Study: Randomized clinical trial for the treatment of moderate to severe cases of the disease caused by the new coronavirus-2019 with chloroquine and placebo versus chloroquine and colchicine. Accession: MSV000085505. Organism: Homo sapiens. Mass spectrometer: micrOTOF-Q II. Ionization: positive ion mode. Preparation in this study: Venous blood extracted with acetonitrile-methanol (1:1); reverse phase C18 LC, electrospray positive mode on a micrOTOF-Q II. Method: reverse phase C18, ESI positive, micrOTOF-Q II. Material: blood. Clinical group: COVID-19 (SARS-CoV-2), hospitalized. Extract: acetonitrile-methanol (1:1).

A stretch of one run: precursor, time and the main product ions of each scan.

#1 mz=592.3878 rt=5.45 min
mass	relative abundance
133.0814	0.06
309.1889	0.03
327.2017	0.01
353.2159	0.03
397.2497	0.01
459.2740	0.02
503.2990	0.03
504.3168	0.01
547.3285	0.50
547.5107	0.02
548.3329	0.16
549.3338	0.03
592.3885	1.00

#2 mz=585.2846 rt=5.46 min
mass	relative abundance
583.2870	0.03
585.2852	1.00

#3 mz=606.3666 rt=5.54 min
mass	relative abundance
103.0405	0.04
279.1471	0.01
309.1868	0.03
371.2146	0.02
397.2327	0.02
429.2344	0.02
473.2708	0.02
503.2886	0.01
515.3104	0.05
547.3193	0.04
561.3087	0.32
562.3136	0.09
563.2051	0.01
606.3626	1.00

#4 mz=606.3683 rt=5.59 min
mass	relative abundance
87.0381	0.03
103.0343	0.06
133.0769	0.03
323.1572	0.03
327.1990	0.03
346.0096	0.03
367.1851	0.03
383.1889	0.03
459.2771	0.03
547.3265	0.07
548.3478	0.04
561.3031	0.27
562.3113	0.11
606.3666	1.00

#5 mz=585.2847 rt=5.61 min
mass	relative abundance
473.2617	0.02
525.2811	0.11
583.2899	1.00
583.4691	0.07
585.2873	0.64

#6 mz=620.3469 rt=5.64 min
mass	relative abundance
103.0389	0.08
323.1685	0.05
367.1939	0.03
385.1989	0.01
411.2290	0.01
455.2438	0.02
471.2940	0.02
517.2643	0.02
529.2933	0.04
530.2839	0.02
561.2916	0.03
575.2926	0.15
576.2914	0.05
620.3465	1.00

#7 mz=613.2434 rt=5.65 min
mass	relative abundance
133.0898	0.01
257.1877	0.01
321.0815	0.01
329.0982	0.01
434.8710	0.01
532.0180	0.01
549.3365	0.01
556.2180	0.01
593.3531	0.04
594.3610	0.02
609.9663	0.01
610.3806	0.02
611.3967	0.01
613.2500	1.00

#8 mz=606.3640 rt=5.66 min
mass	relative abundance
133.0839	0.12
309.1877	0.06
327.1957	0.03
353.2165	0.06
371.2227	0.02
397.2402	0.03
441.2596	0.02
459.2703	0.03
503.3023	0.04
547.3313	0.07
591.3563	1.00
592.3582	0.25
606.3605	0.02

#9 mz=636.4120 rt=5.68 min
mass	relative abundance
89.0555	0.01
133.0909	0.01
353.2100	0.01
371.2199	0.01
397.2422	0.03
415.2451	0.01
459.2749	0.02
503.3090	0.01
547.3296	0.01
591.3562	0.31
592.3515	0.11
593.3533	0.03
634.3340	0.01
636.4147	1.00

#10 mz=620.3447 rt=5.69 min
mass	relative abundance
103.0406	0.12
298.1593	0.03
309.1788	0.04
313.1777	0.04
342.0760	0.03
367.1913	0.04
411.2238	0.04
529.2770	0.07
558.8586	0.04
575.2919	0.11
575.4213	0.05
576.2864	0.06
591.3524	0.05
620.3519	1.00

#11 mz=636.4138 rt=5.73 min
mass	relative abundance
133.0827	0.01
309.1957	0.02
311.2103	0.01
353.2180	0.03
397.2476	0.01
441.2492	0.01
459.2613	0.01
503.2969	0.02
529.3170	0.01
547.3442	0.02
591.3531	0.39
592.3613	0.11
593.3772	0.02
636.4137	1.00

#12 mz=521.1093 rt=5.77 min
mass	relative abundance
109.0434	0.37
110.0503	0.02
123.0213	0.05
297.0537	0.03
315.0678	0.03
326.0582	0.02
327.0662	0.05
345.0760	0.42
346.0784	0.06
347.0719	0.13
503.3071	0.03
518.1127	0.04
519.1111	0.03
521.1099	1.00

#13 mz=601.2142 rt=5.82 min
mass	relative abundance
103.0357	0.28
126.1238	0.66
265.1610	0.03
377.1823	0.13
379.1665	0.04
425.1868	0.34
426.1798	0.09
427.1773	0.11
553.2173	0.18
554.2216	0.05
555.2202	0.06
598.2685	0.04
599.2688	0.05
601.2184	1.00

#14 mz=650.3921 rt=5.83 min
mass	relative abundance
103.0349	0.06
133.0861	0.02
265.1597	0.03
313.0812	0.02
503.3011	0.03
559.3237	0.03
587.3318	0.02
591.3533	0.03
605.3294	0.19
606.3395	0.03
607.2917	0.02
612.4213	0.02
635.3886	0.02
650.3915	1.00

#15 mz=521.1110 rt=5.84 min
mass	relative abundance
109.0408	0.33
299.0463	0.04
325.0712	0.04
326.0669	0.06
327.0669	0.05
344.0897	0.04
345.0774	0.34
346.0755	0.09
347.0808	0.09
348.0769	0.04
503.3047	0.06
518.1224	0.06
519.1074	0.05
521.1115	1.00

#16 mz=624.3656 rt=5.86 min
mass	relative abundance
103.0351	0.58
133.0827	0.16
279.1441	0.06
309.1859	0.05
323.1658	0.04
353.2139	0.06
367.1903	0.06
561.3062	0.05
569.3107	0.06
605.3347	1.00
606.3397	0.42
607.3399	0.10
622.3634	0.86
624.3654	0.09

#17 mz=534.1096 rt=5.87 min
mass	relative abundance
288.0923	0.14
296.0439	0.08
298.0594	0.09
310.0588	0.10
312.0633	0.11
323.0551	0.10
338.0648	0.14
340.0607	0.60
342.0650	0.16
358.0791	0.81
359.0721	0.17
359.1568	0.10
360.0738	0.31
534.1027	1.00

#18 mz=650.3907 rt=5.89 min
mass	relative abundance
133.0835	0.09
283.1776	0.03
309.1899	0.05
327.1999	0.04
353.2164	0.09
397.2414	0.05
485.2937	0.03
547.3337	0.04
548.3396	0.03
591.3613	0.05
605.3281	0.07
635.3770	1.00
636.3881	0.26
650.3893	0.30

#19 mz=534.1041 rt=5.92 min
mass	relative abundance
123.0205	0.09
288.0929	0.12
312.0626	0.10
315.0669	0.10
323.0570	0.10
338.0684	0.12
340.0633	0.42
341.0682	0.10
342.0671	0.18
343.0651	0.11
358.0758	0.76
359.0737	0.12
360.0708	0.27
534.1033	1.00

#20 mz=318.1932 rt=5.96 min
mass	relative abundance
89.0545	0.12
90.0594	0.06
96.0886	0.07
102.0554	0.07
103.0307	0.30
115.0689	0.07
117.0748	0.06
133.0828	1.00
136.0809	0.08
265.1564	0.08
282.9808	0.05
283.1776	0.05
290.9732	0.05
302.0944	0.06

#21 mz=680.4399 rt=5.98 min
mass	relative abundance
133.0822	0.01
265.1632	0.01
340.1241	0.01
358.0791	0.01
397.2305	0.01
441.2586	0.02
459.2999	0.01
591.3560	0.01
617.3564	0.01
635.3803	0.30
635.5995	0.01
636.3807	0.08
637.3871	0.02
680.4377	1.00

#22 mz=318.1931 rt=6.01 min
mass	relative abundance
88.8814	0.06
89.0530	0.39
103.0295	0.12
108.0456	0.10
131.0744	0.28
133.0853	1.00
135.1380	0.02
143.8604	0.04
222.8909	0.03
239.1455	0.12
264.2856	0.06
269.1241	0.07
279.2330	0.03
283.1743	0.48

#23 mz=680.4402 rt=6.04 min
mass	relative abundance
112.1075	0.02
289.9594	0.02
309.2031	0.02
330.9741	0.02
353.2072	0.03
367.1945	0.02
397.2282	0.03
442.9531	0.03
537.8163	0.02
573.3128	0.02
619.1761	0.02
635.3795	0.19
636.3895	0.06
680.4357	1.00

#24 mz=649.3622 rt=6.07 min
mass	relative abundance
103.0351	0.17
133.0837	0.10
309.1879	0.06
353.2121	0.05
397.2371	0.03
441.2691	0.04
485.2855	0.02
547.3391	0.03
591.3584	0.04
635.3818	1.00
636.3872	0.11
649.3575	0.05

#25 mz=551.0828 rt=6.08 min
mass	relative abundance
103.0355	0.12
109.0445	0.42
123.0188	0.10
278.0907	0.09
313.0522	0.97
314.0554	0.22
315.0484	0.27
357.0388	0.16
358.0505	0.06
359.0418	0.09
375.0538	1.00
376.0497	0.26
377.0500	0.41
551.0878	0.88

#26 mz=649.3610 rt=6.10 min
mass	relative abundance
103.0351	0.15
133.0856	0.08
309.1882	0.06
327.2006	0.03
353.2171	0.05
397.2373	0.05
441.2685	0.04
459.2795	0.02
503.3088	0.03
547.3291	0.03
591.3600	0.05
635.3815	1.00
636.3918	0.09
649.3593	0.05

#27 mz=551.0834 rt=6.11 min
mass	relative abundance
109.0400	0.64
123.0148	0.06
294.0504	0.06
313.0505	0.88
314.0549	0.12
315.0607	0.08
316.0442	0.15
357.0544	0.12
358.0571	0.08
359.1192	0.06
375.0504	1.00
376.0566	0.25
377.0522	0.22
551.0842	0.92

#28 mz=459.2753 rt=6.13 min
mass	relative abundance
103.0331	1.00
159.0267	0.23
282.1068	0.48
301.1236	0.22
320.1447	0.23
324.0618	0.25
324.1590	0.20
339.8431	0.27
341.1867	0.23
345.9997	0.22
375.1420	0.44
391.1671	0.32
409.0750	0.28
425.0880	0.23

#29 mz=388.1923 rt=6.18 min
mass	relative abundance
95.0067	0.77
96.0122	0.19
97.0227	0.17
101.0180	0.21
107.0430	0.60
111.0424	1.00
113.0386	0.18
117.0946	0.24
137.0582	0.36
138.0560	0.15
141.0132	0.35
153.0933	0.33
293.0941	0.21
335.1886	0.16

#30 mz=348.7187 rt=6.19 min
mass	relative abundance
89.0520	0.12
97.0768	0.07
103.0347	0.82
104.0666	0.07
112.0967	0.09
117.0929	0.07
131.0713	0.08
133.0861	1.00
136.0674	0.10
283.1750	0.14
284.1869	0.10
307.1627	0.07
323.1633	0.11
328.2049	0.09

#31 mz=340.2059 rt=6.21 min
mass	relative abundance
95.0469	0.05
99.0832	0.08
103.0370	0.99
115.8997	0.07
117.0924	0.14
133.0806	1.00
134.0835	0.24
281.0460	0.07
283.1705	0.12
288.0141	0.18
297.0662	0.12
309.2007	0.10
315.0590	0.05
327.2060	0.15

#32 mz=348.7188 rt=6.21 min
mass	relative abundance
89.0583	0.12
102.0656	0.04
103.0364	0.22
121.0276	0.03
122.0822	0.06
123.0144	0.03
131.0699	0.05
133.0836	1.00
134.0856	0.04
179.1213	0.03
283.1675	0.10
284.1725	0.06
309.1882	0.03
327.1982	0.20

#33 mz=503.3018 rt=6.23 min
mass	relative abundance
98.0829	0.37
103.0400	0.64
106.0533	0.15
108.0772	0.18
287.9181	0.18
323.1589	0.17
324.1315	0.18
326.0748	1.00
328.0751	0.37
344.0610	0.16
370.1615	0.15
424.0876	0.26
487.2291	0.15
501.0997	0.29

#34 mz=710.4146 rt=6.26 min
mass	relative abundance
103.0340	0.17
133.0819	0.02
279.1450	0.02
309.1871	0.02
323.1590	0.02
353.2205	0.02
397.2300	0.02
411.2160	0.02
649.3753	0.02
693.3865	0.49
694.3901	0.18
695.3967	0.04
708.4000	0.02
710.4144	1.00

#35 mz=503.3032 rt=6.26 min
mass	relative abundance
103.0273	0.17
154.0558	0.16
252.0724	0.14
279.0579	0.14
279.1370	0.14
291.1164	0.21
292.1089	0.17
293.1282	1.00
326.0790	0.60
328.0874	0.26
329.0654	0.18
363.0899	0.14
385.1932	0.16
487.2213	0.17

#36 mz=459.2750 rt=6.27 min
mass	relative abundance
103.0392	1.00
109.0944	0.33
267.8408	0.31
282.1093	0.63
302.0266	0.52
309.0928	0.33
339.2164	0.40
342.0422	0.39
346.0026	0.83
346.9635	0.30
379.1570	0.31
386.2188	0.38
393.0071	0.30
444.2314	0.35

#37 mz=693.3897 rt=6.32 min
mass	relative abundance
103.0352	0.09
133.0866	0.04
283.1722	0.03
309.1836	0.04
323.1713	0.03
353.2142	0.06
397.2377	0.05
441.2634	0.05
529.3204	0.03
591.3564	0.03
635.3945	0.04
679.4071	1.00
680.4099	0.16
693.3887	0.10

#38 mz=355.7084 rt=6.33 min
mass	relative abundance
98.0582	0.08
103.0361	1.00
107.0460	0.21
115.0802	0.11
121.0880	0.14
133.0795	0.68
136.0403	0.09
162.1038	0.08
177.1039	0.11
266.1823	0.09
318.1404	0.09
326.1643	0.12
327.2100	0.19
340.0540	0.10

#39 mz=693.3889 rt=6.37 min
mass	relative abundance
103.0357	0.16
133.0810	0.05
309.1923	0.07
327.1996	0.02
353.2189	0.07
367.1906	0.03
397.2364	0.05
415.2550	0.02
441.2680	0.06
459.2747	0.04
635.3768	0.07
679.4085	1.00
680.4120	0.11
693.3942	0.10

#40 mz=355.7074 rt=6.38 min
mass	relative abundance
98.0587	0.42
99.0461	0.53
103.0467	1.00
105.0287	0.33
105.0714	0.41
120.0770	0.37
131.0610	0.38
133.0839	0.99
327.1660	0.87
336.2418	0.38
340.0610	0.36
341.2075	0.35
343.0747	0.36
344.0741	0.74

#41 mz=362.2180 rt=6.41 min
mass	relative abundance
89.0484	0.11
103.0356	0.99
104.0915	0.12
109.0520	0.11
123.0189	0.12
131.0710	0.13
133.0816	1.00
134.0934	0.12
283.1679	0.19
284.1756	0.10
329.2116	0.12
342.0771	0.11
344.0800	0.14
360.1961	0.14

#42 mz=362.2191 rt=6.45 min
mass	relative abundance
89.0528	0.15
97.0694	0.17
103.0333	1.00
119.0353	0.13
133.0823	0.95
134.0854	0.20
273.1215	0.34
280.1442	0.15
283.1847	0.16
284.1803	0.25
301.1130	0.14
302.0056	0.30
343.0601	0.14
360.0918	0.14

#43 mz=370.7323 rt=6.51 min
mass	relative abundance
89.0517	0.09
90.0806	0.10
103.0358	1.00
104.0706	0.12
111.0784	0.13
133.0867	0.53
265.1551	0.19
283.1772	0.34
289.7328	0.14
309.1782	0.12
310.1767	0.11
327.1891	0.10
334.0690	0.15
368.2479	0.09

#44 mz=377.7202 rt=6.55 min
mass	relative abundance
103.0335	1.00
109.0527	0.27
115.0590	0.13
133.0843	0.37
255.0356	0.20
273.0459	0.20
283.1614	0.48
318.1833	0.22
327.1972	0.21
331.9204	0.12
336.1436	0.16
353.2220	0.14
358.1524	0.20
360.2071	0.18

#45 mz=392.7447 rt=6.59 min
mass	relative abundance
89.0527	0.10
102.0602	0.08
103.0353	1.00
105.0339	0.10
117.1022	0.11
118.0876	0.06
131.0702	0.08
133.0844	0.55
168.0941	0.08
283.1599	0.14
288.0048	0.06
307.1738	0.08
339.1599	0.07
367.2477	0.06

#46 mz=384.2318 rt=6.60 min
mass	relative abundance
89.0645	0.21
101.0685	0.11
103.0403	1.00
104.0489	0.10
108.8754	0.10
121.0801	0.10
133.0829	0.44
177.1082	0.10
272.0755	0.11
283.1938	0.09
350.1850	0.10
353.1872	0.11
366.1483	0.12
367.2172	0.13

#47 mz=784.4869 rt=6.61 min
mass	relative abundance
133.0829	0.05
309.1879	0.03
324.0729	0.01
353.2261	0.01
397.2398	0.02
441.2643	0.02
485.2959	0.01
679.4211	0.01
723.4329	0.01
767.4556	0.27
768.4588	0.19
769.4697	0.08
770.4818	0.02
784.4871	1.00

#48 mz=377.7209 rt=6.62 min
mass	relative abundance
95.0395	0.11
100.0720	0.23
103.0391	1.00
104.0368	0.13
105.0612	0.12
109.0398	0.12
131.0643	0.09
133.0824	0.32
273.0500	0.10
283.9954	0.13
292.1167	0.10
302.9796	0.09
309.1961	0.10
328.1976	0.11

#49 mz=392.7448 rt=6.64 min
mass	relative abundance
89.0532	0.05
98.0901	0.04
103.0381	1.00
133.0854	0.63
149.0175	0.04
279.1581	0.04
283.1725	0.08
291.1206	0.05
303.1239	0.04
313.0471	0.05
323.1617	0.07
327.1867	0.08
328.2010	0.04
367.2111	0.05

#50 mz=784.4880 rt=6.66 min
mass	relative abundance
117.0888	0.02
133.0811	0.02
309.1927	0.03
353.2005	0.02
397.2493	0.02
441.2562	0.02
573.3500	0.02
723.4108	0.02
724.4550	0.02
767.4605	0.38
768.4587	0.19
768.6586	0.02
769.4863	0.06
784.4835	1.00

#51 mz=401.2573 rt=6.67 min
mass	relative abundance
95.0536	0.10
101.0713	0.23
103.0428	0.50
115.0695	0.12
117.0521	0.12
133.0838	1.00
265.1611	0.11
267.1704	0.11
273.0670	0.14
276.1483	0.14
313.1833	0.15
355.2259	0.15
371.2206	0.17
395.2432	0.10

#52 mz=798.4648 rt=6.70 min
mass	relative abundance
103.0360	0.11
104.0274	0.05
323.1620	0.06
369.2079	0.06
469.9913	0.05
485.2906	0.08
537.0941	0.05
781.4365	0.14
781.6130	0.07
782.2233	0.07
782.4243	0.13
782.5955	0.07
783.4440	0.05
798.4618	1.00

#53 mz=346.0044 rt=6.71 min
mass	relative abundance
97.0769	0.35
103.0818	0.31
112.1085	0.43
122.0891	0.31
150.1043	0.31
258.0254	0.98
281.0448	0.39
283.1162	0.30
284.1309	0.40
299.0961	0.42
301.0330	0.45
302.0198	1.00
327.0558	0.34
328.1129	0.31

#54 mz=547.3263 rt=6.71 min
mass	relative abundance
103.0344	1.00
235.1065	0.17
298.0535	0.20
318.8639	0.28
323.1577	0.22
354.2536	0.33
373.0787	0.22
375.0510	0.18
424.9247	0.25
469.1244	0.18
486.1594	0.17
504.9110	0.21
531.2569	0.26
545.1960	0.18

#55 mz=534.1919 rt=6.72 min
mass	relative abundance
123.0193	0.04
137.0954	0.06
297.0483	0.07
312.0683	0.06
313.1281	0.17
315.0612	0.09
340.0772	0.09
343.0574	0.05
356.1372	0.05
358.1613	1.00
359.0521	0.26
359.1622	0.23
360.0664	0.10
517.2800	0.08

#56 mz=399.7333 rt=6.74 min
mass	relative abundance
95.0380	0.18
103.0316	1.00
105.9791	0.21
119.0716	0.22
133.0840	0.84
147.0640	0.18
265.1131	0.14
302.0223	0.38
339.1884	0.14
346.0080	0.16
347.0305	0.14
353.2144	0.27
355.1025	0.15
397.2377	0.31

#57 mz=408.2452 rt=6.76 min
mass	relative abundance
103.0342	1.00
106.1146	0.17
110.0628	0.27
117.0865	0.44
133.0741	0.23
165.9195	0.31
297.1488	0.34
298.1653	0.36
306.1898	0.19
308.1499	0.44
340.1499	0.34
342.2105	0.31
371.1718	0.19
395.1899	0.18

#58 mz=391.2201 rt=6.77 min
mass	relative abundance
103.0296	1.00
107.0400	0.63
108.0470	0.48
116.0983	0.26
175.1075	0.40
203.1301	0.34
283.1739	0.43
290.8625	0.26
297.1620	0.42
300.1126	0.30
317.1438	0.80
336.2169	0.38
339.1735	0.30
365.2330	0.25

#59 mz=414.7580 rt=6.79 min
mass	relative abundance
89.0574	0.10
91.0529	0.12
97.0799	0.10
103.0345	0.96
110.1000	0.13
133.0833	1.00
177.1127	0.12
279.1299	0.14
309.1951	0.14
313.1783	0.14
341.2158	0.11
371.2251	0.28
395.3069	0.12
413.1118	0.10

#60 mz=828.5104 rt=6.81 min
mass	relative abundance
112.0961	0.07
301.0643	0.09
342.1111	0.09
345.9957	0.16
397.2466	0.17
486.2857	0.08
489.7746	0.08
604.0329	0.07
715.1723	0.10
811.4745	0.30
812.4941	0.56
813.4697	0.12
814.4647	0.15
828.5192	1.00
